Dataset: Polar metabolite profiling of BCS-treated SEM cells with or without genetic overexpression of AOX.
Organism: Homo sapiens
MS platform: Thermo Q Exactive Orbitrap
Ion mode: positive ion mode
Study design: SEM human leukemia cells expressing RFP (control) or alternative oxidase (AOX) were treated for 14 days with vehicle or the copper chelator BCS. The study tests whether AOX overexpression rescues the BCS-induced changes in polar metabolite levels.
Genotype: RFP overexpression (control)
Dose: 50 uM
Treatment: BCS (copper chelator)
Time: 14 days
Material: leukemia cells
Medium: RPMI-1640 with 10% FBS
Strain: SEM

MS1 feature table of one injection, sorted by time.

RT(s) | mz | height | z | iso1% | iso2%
1099 | 842.701 | 4.1e4 | - | - | -
1099 | 261.242 | 4.0e4 | - | - | -
1100 | 568.780 | 2.9e5 | - | - | -
1100 | 502.811 | 2.9e5 | - | - | -
1100 | 140.971 | 2.3e5 | - | - | -
1100 | 418.854 | 2.2e5 | - | - | -
1100 | 440.836 | 2.1e5 | - | - | -
1100 | 674.740 | 1.6e5 | - | - | -
1100 | 480.854 | 1.4e5 | - | - | -
1100 | 630.779 | 1.2e5 | - | - | -
1100 | 608.774 | 1.2e5 | - | - | -
1100 | 652.762 | 1.1e5 | - | - | -
1100 | 670.799 | 9.4e4 | - | - | -
1100 | 436.839 | 8.7e4 | - | - | -
1100 | 144.920 | 8.6e4 | - | - | -
1100 | 167.106 | 8.0e4 | - | - | -
1100 | 736.744 | 7.6e4 | - | - | -
1100 | 542.856 | 7.5e4 | - | - | -
1100 | 421.333 | 7.4e4 | - | - | -
1100 | 452.320 | 5.8e4 | - | - | -
1100 | 252.049 | 5.5e4 | - | - | -
1100 | 138.055 | 5.4e4 | - | - | -
1100 | 758.720 | 5.0e4 | - | - | -
1102 | 462.818 | 4.9e5 | - | - | -
1102 | 334.872 | 4.4e5 | - | - | -
1102 | 312.891 | 1.5e5 | - | - | -
1102 | 268.901 | 1.3e5 | - | - | -
1102 | 524.819 | 1.3e5 | - | - | -
1102 | 546.802 | 1.2e5 | - | - | -
1102 | 330.875 | 1.2e5 | - | - | -
1102 | 502.837 | 1.2e5 | - | - | -
1102 | 111.055 | 9.4e4 | - | - | -
1102 | 586.817 | 9.4e4 | - | - | -
1102 | 358.852 | 8.4e4 | - | - | -
1102 | 160.180 | 7.7e4 | - | - | -
1102 | 190.049 | 7.6e4 | - | - | -
1102 | 564.835 | 7.4e4 | - | - | -
1102 | 610.178 | 7.0e4 | - | - | -
1102 | 648.816 | 7.0e4 | - | - | -
1102 | 296.130 | 5.5e4 | - | - | -
1103 | 224.912 | 3.2e5 | - | - | -
1103 | 584.755 | 1.4e5 | - | - | -
1103 | 186.918 | 1.4e5 | - | - | -
1103 | 518.785 | 1.2e5 | - | - | -
1103 | 668.737 | 6.5e4 | - | - | -
1103 | 690.715 | 6.3e4 | - | - | -
1103 | 624.745 | 6.2e4 | - | - | -
1103 | 624.770 | 5.8e4 | - | - | -
1103 | 646.754 | 5.3e4 | - | - | -
1103 | 279.179 | 4.2e4 | - | - | -
1103 | 708.752 | 4.1e4 | - | - | -
1103 | 90.055 | 4.1e4 | - | - | -
1103 | 221.138 | 3.8e4 | - | - | -
1105 | 372.827 | 4.3e5 | - | - | -
1105 | 412.820 | 3.1e5 | - | - | -
1105 | 478.792 | 2.3e5 | - | - | -
1105 | 350.846 | 1.8e5 | - | - | -
1105 | 308.855 | 1.0e5 | - | - | -
1105 | 456.810 | 9.7e4 | - | - | -
1105 | 600.729 | 8.7e4 | - | - | -
1105 | 228.909 | 8.2e4 | - | - | -
1105 | 161.164 | 6.9e4 | - | - | -
1105 | 562.773 | 6.6e4 | - | - | -
1105 | 144.922 | 6.0e4 | - | - | -
1105 | 196.937 | 4.8e4 | - | - | -
1105 | 540.793 | 4.1e4 | - | - | -
1105 | 356.278 | 3.9e4 | - | - | -
1105 | 558.827 | 3.9e4 | - | - | -
1106 | 494.766 | 1.7e5 | - | - | -
1106 | 268.863 | 1.7e5 | - | - | -
1106 | 434.828 | 9.8e4 | - | - | -
1106 | 144.921 | 9.7e4 | - | - | -
1106 | 534.760 | 8.8e4 | - | - | -
1106 | 496.829 | 6.7e4 | - | - | -
1106 | 374.825 | 6.6e4 | - | - | -
1106 | 240.886 | 6.0e4 | - | - | -
1106 | 518.811 | 5.5e4 | - | - | -
1106 | 160.893 | 5.2e4 | - | - | -
1106 | 172.096 | 4.9e4 | - | - | -
1106 | 430.791 | 4.8e4 | - | - | -
1106 | 448.348 | 3.9e4 | - | - | -
1106 | 412.846 | 3.8e4 | - | - | -
1108 | 388.802 | 2.6e5 | - | - | -
1108 | 428.794 | 2.1e5 | - | - | -
1108 | 250.050 | 1.6e5 | - | - | -
1108 | 510.740 | 1.5e5 | - | - | -
1108 | 202.892 | 1.2e5 | - | - | -
1108 | 80.954 | 1.2e5 | - | - | -
1108 | 472.784 | 8.6e4 | - | - | -
1108 | 450.802 | 8.2e4 | - | - | -
1108 | 616.700 | 7.1e4 | - | - | -
1108 | 160.894 | 7.0e4 | - | - | -
1108 | 328.864 | 6.9e4 | - | - | -
1108 | 244.883 | 6.3e4 | - | - | -
1108 | 156.945 | 5.5e4 | - | - | -
1108 | 390.799 | 5.5e4 | - | - | -
1108 | 632.675 | 5.2e4 | - | - | -
1108 | 512.803 | 5.0e4 | - | - | -
1108 | 512.738 | 4.8e4 | - | - | -
1108 | 534.785 | 4.7e4 | - | - | -
1108 | 160.907 | 4.6e4 | - | - | -
1108 | 550.735 | 4.2e4 | - | - | -
1109 | 322.830 | 4.5e5 | - | - | -
1109 | 404.775 | 1.8e5 | - | - | -
1109 | 444.768 | 1.3e5 | - | - | -
1109 | 366.819 | 1.2e5 | - | - | -
1109 | 324.828 | 1.0e5 | - | - | -
1109 | 466.776 | 7.5e4 | - | - | -
1109 | 488.758 | 6.3e4 | - | - | -
1109 | 590.776 | 4.8e4 | - | - | -
1109 | 446.766 | 4.7e4 | - | - | -
1109 | 428.819 | 4.2e4 | - | - | -
1109 | 550.759 | 3.7e4 | - | - | -
1111 | 526.715 | 1.1e5 | - | - | -
1111 | 528.777 | 5.3e4 | - | - | -
1111 | 160.908 | 4.8e4 | - | - | -
1111 | 406.773 | 4.7e4 | - | - | -
1111 | 164.897 | 4.4e4 | - | - | -
1111 | 648.650 | 4.1e4 | - | - | -
1111 | 528.713 | 3.9e4 | - | - | -
1113 | 338.804 | 3.1e5 | - | - | -
1113 | 382.794 | 1.5e5 | - | - | -
1113 | 460.743 | 9.3e4 | - | - | -
1113 | 340.802 | 9.0e4 | - | - | -
1113 | 344.838 | 6.0e4 | - | - | -
1113 | 444.793 | 5.3e4 | - | - | -
1113 | 384.792 | 4.7e4 | - | - | -
1113 | 766.637 | 4.0e4 | - | - | -
1114 | 216.867 | 5.4e5 | - | - | -
1114 | 300.810 | 2.2e5 | - | - | -
1114 | 260.857 | 1.4e5 | - | - | -
1114 | 420.749 | 1.3e5 | - | - | -
1114 | 482.750 | 6.8e4 | - | - | -
1114 | 544.752 | 6.2e4 | - | - | -
1114 | 162.905 | 6.1e4 | - | - | -
1114 | 504.733 | 6.0e4 | - | - | -
1114 | 429.237 | 5.4e4 | - | - | -
1114 | 628.729 | 5.0e4 | - | - | -
1114 | 644.703 | 4.7e4 | - | - | -
1114 | 606.751 | 4.3e4 | - | - | -
1114 | 400.765 | 4.2e4 | - | - | -
1114 | 544.688 | 4.1e4 | - | - | -
1116 | 144.982 | 4.3e5 | - | - | -
1116 | 218.865 | 1.2e5 | - | - | -
1116 | 542.689 | 8.5e4 | - | - | -
1116 | 360.812 | 8.0e4 | - | - | -
1116 | 476.716 | 6.3e4 | - | - | -
1116 | 622.720 | 5.4e4 | - | - | -
1116 | 562.721 | 4.9e4 | - | - | -
1116 | 620.658 | 4.5e4 | - | - | -
1116 | 176.867 | 4.4e4 | - | - | -
1116 | 744.659 | 4.4e4 | - | - | -
1116 | 478.714 | 3.9e4 | - | - | -
1116 | 199.096 | 3.7e4 | - | - | -
1117 | 96.927 | 4.0e5 | - | - | -
1117 | 354.778 | 2.2e5 | - | - | -
1117 | 276.830 | 1.7e5 | - | - | -
1117 | 356.776 | 8.8e4 | - | - | -
1117 | 558.659 | 7.9e4 | - | - | -
1117 | 520.707 | 7.3e4 | - | - | -
1117 | 239.127 | 6.9e4 | - | - | -
1117 | 660.677 | 6.6e4 | - | - | -
1117 | 234.839 | 6.2e4 | - | - | -
1117 | 682.656 | 5.2e4 | - | - | -
1117 | 438.721 | 4.4e4 | - | - | -
1119 | 314.786 | 3.7e5 | - | - | -
1119 | 232.841 | 1.9e5 | - | - | -
1119 | 316.784 | 1.2e5 | - | - | -
1119 | 376.785 | 1.1e5 | - | - | -
1119 | 436.723 | 1.1e5 | - | - | -
1119 | 218.110 | 1.0e5 | - | - | -
1119 | 180.871 | 9.1e4 | - | - | -
1119 | 152.128 | 8.2e4 | - | - | -
1119 | 138.919 | 6.5e4 | - | - | -
1119 | 278.828 | 5.2e4 | - | - | -
1119 | 422.748 | 5.1e4 | - | - | -
1119 | 536.681 | 4.7e4 | - | - | -
1119 | 378.784 | 4.5e4 | - | - | -
1119 | 277.094 | 3.9e4 | - | - | -
1120 | 460.768 | 7.2e4 | - | - | -
1120 | 498.724 | 6.0e4 | - | - | -
1122 | 398.767 | 1.2e5 | - | - | -
1122 | 370.751 | 1.0e5 | - | - | -
1122 | 414.741 | 8.1e4 | - | - | -
1122 | 560.722 | 7.1e4 | - | - | -
1122 | 492.690 | 5.2e4 | - | - | -
1122 | 372.750 | 4.5e4 | - | - | -
1122 | 782.612 | 4.4e4 | - | - | -
1122 | 207.159 | 4.3e4 | - | - | -
1122 | 574.634 | 4.1e4 | - | - | -
1122 | 416.739 | 3.7e4 | - | - | -
1123 | 172.919 | 5.6e4 | - | - | -
1123 | 476.742 | 5.5e4 | - | - | -
1123 | 598.679 | 4.3e4 | - | - | -
1123 | 798.586 | 4.2e4 | - | - | -
1123 | 452.697 | 3.9e4 | - | - | -
1125 | 173.080 | 1.6e5 | - | - | -
1125 | 582.705 | 5.0e4 | - | - | -
1125 | 236.112 | 4.2e4 | - | - | -
1127 | 169.085 | 6.2e4 | - | - | -
1127 | 343.143 | 4.1e4 | - | - | -
1128 | 710.071 | 4.0e4 | - | - | -
1136 | 510.740 | 3.9e4 | - | - | -
1136 | 186.196 | 3.8e4 | - | - | -
1138 | 399.248 | 1.0e5 | - | - | -
1139 | 266.865 | 2.5e5 | - | - | -
1139 | 388.802 | 8.4e4 | - | - | -
1139 | 428.794 | 4.1e4 | - | - | -
1141 | 306.857 | 1.4e5 | - | - | -
1141 | 179.128 | 4.0e4 | - | - | -
1142 | 250.891 | 1.9e5 | - | - | -
1142 | 290.883 | 1.3e5 | - | - | -
1142 | 184.920 | 1.2e5 | - | - | -
1142 | 372.827 | 7.5e4 | - | - | -
1142 | 412.820 | 5.7e4 | - | - | -
1142 | 211.169 | 4.2e4 | - | - | -
1144 | 172.133 | 1.2e5 | - | - | -
1144 | 187.096 | 4.0e4 | - | - | -
1145 | 218.895 | 4.2e4 | - | - | -
1145 | 202.917 | 4.0e4 | - | - | -
1147 | 312.899 | 5.1e4 | - | - | -
1148 | 356.854 | 5.0e4 | - | - | -
1150 | 142.122 | 4.2e4 | - | - | -
1152 | 186.148 | 4.0e4 | - | - | -
1153 | 226.180 | 1.3e5 | - | - | -
1153 | 233.174 | 6.1e4 | - | - | -
1153 | 390.875 | 5.1e4 | - | - | -
1155 | 213.098 | 1.1e5 | - | - | -
1155 | 244.190 | 9.4e4 | - | - | -
1155 | 168.123 | 9.2e4 | - | - | -
1155 | 191.127 | 8.2e4 | - | - | -
1155 | 214.090 | 7.0e4 | - | - | -
1155 | 169.122 | 6.9e4 | - | - | -
1155 | 124.039 | 5.4e4 | - | - | -
1155 | 143.106 | 5.4e4 | - | - | -
1155 | 115.075 | 5.0e4 | - | - | -
1155 | 293.174 | 4.2e4 | - | - | -
1155 | 188.128 | 3.7e4 | - | - | -
1156 | 309.226 | 1.0e5 | - | - | -
1156 | 250.987 | 5.5e4 | - | - | -
1158 | 164.067 | 1.2e5 | - | - | -
1158 | 362.896 | 4.9e4 | - | - | -
1159 | 239.148 | 1.2e5 | - | - | -
1159 | 177.112 | 4.0e4 | - | - | -
1161 | 182.165 | 4.6e4 | - | - | -
1161 | 97.076 | 3.8e4 | - | - | -
1163 | 193.143 | 1.2e5 | - | - | -
1163 | 148.097 | 4.3e4 | - | - | -
1163 | 226.936 | 3.7e4 | - | - | -
1164 | 111.091 | 3.5e5 | - | - | -
1164 | 130.050 | 6.6e4 | - | - | -
1164 | 170.117 | 5.0e4 | - | - | -
1166 | 202.180 | 6.5e4 | - | - | -
1166 | 205.190 | 4.1e4 | - | - | -
1169 | 172.116 | 3.9e4 | - | - | -
1170 | 194.084 | 4.5e4 | - | - | -
1172 | 171.102 | 5.2e4 | - | - | -
1175 | 234.917 | 1.5e5 | - | - | -
1175 | 304.247 | 1.0e5 | - | - | -
1175 | 104.070 | 1.0e5 | - | - | -
1175 | 168.946 | 9.8e4 | - | - | -
1175 | 274.910 | 8.9e4 | - | - | -
1175 | 123.117 | 4.5e4 | - | - | -
1175 | 340.880 | 4.2e4 | - | - | -
1175 | 133.101 | 3.7e4 | - | - | -
1177 | 89.059 | 9.0e4 | - | - | -
1177 | 97.991 | 8.5e4 | - | - | -
1177 | 202.921 | 7.7e4 | - | - | -
1177 | 287.221 | 6.2e4 | - | - | -
1177 | 140.971 | 5.9e4 | - | - | -
1177 | 175.090 | 5.7e4 | - | - | -
1177 | 111.117 | 4.3e4 | - | - | -
1177 | 157.122 | 3.9e4 | - | - | -
1177 | 436.339 | 3.7e4 | - | - | -
1178 | 121.086 | 5.0e4 | - | - | -
1178 | 295.210 | 4.7e4 | - | - | -
1180 | 257.967 | 4.0e4 | - | - | -
1180 | 422.862 | 3.9e4 | - | - | -
1181 | 186.944 | 6.9e4 | - | - | -
1183 | 296.925 | 1.3e5 | - | - | -
1183 | 174.000 | 4.6e4 | - | - | -
1186 | 297.959 | 8.3e4 | - | - | -
1186 | 141.051 | 4.1e4 | - | - | -
1188 | 239.138 | 2.1e5 | - | - | -
1188 | 452.879 | 4.8e4 | - | - | -
1189 | 378.898 | 4.1e4 | - | - | -
1189 | 185.153 | 3.8e4 | - | - | -
1191 | 197.017 | 1.2e5 | - | - | -
1191 | 139.018 | 8.7e4 | - | - | -
1191 | 180.044 | 5.3e4 | - | - | -
1191 | 315.969 | 4.8e4 | - | - | -
1192 | 161.050 | 1.1e5 | - | - | -
1192 | 211.096 | 6.4e4 | - | - | -
1194 | 143.039 | 2.3e5 | - | - | -
1194 | 123.040 | 1.6e5 | - | - | -
1194 | 155.106 | 9.6e4 | - | - | -
1194 | 119.039 | 8.7e4 | - | - | -
1194 | 139.111 | 6.0e4 | - | - | -
1194 | 219.982 | 4.7e4 | - | - | -
1194 | 223.096 | 3.8e4 | - | - | -
1194 | 157.086 | 3.8e4 | - | - | -
1195 | 351.935 | 9.8e4 | - | - | -
1195 | 198.000 | 9.2e4 | - | - | -
1195 | 218.948 | 6.7e4 | - | - | -
1195 | 438.838 | 5.4e4 | - | - | -
1195 | 142.086 | 3.9e4 | - | - | -
1197 | 273.959 | 7.3e4 | - | - | -
1199 | 274.994 | 6.7e4 | - | - | -
1199 | 274.944 | 5.9e4 | - | - | -
1199 | 375.935 | 5.5e4 | - | - | -
1199 | 256.983 | 4.6e4 | - | - | -
1688 | 1001.786 | 4.0e4 | - | - | -
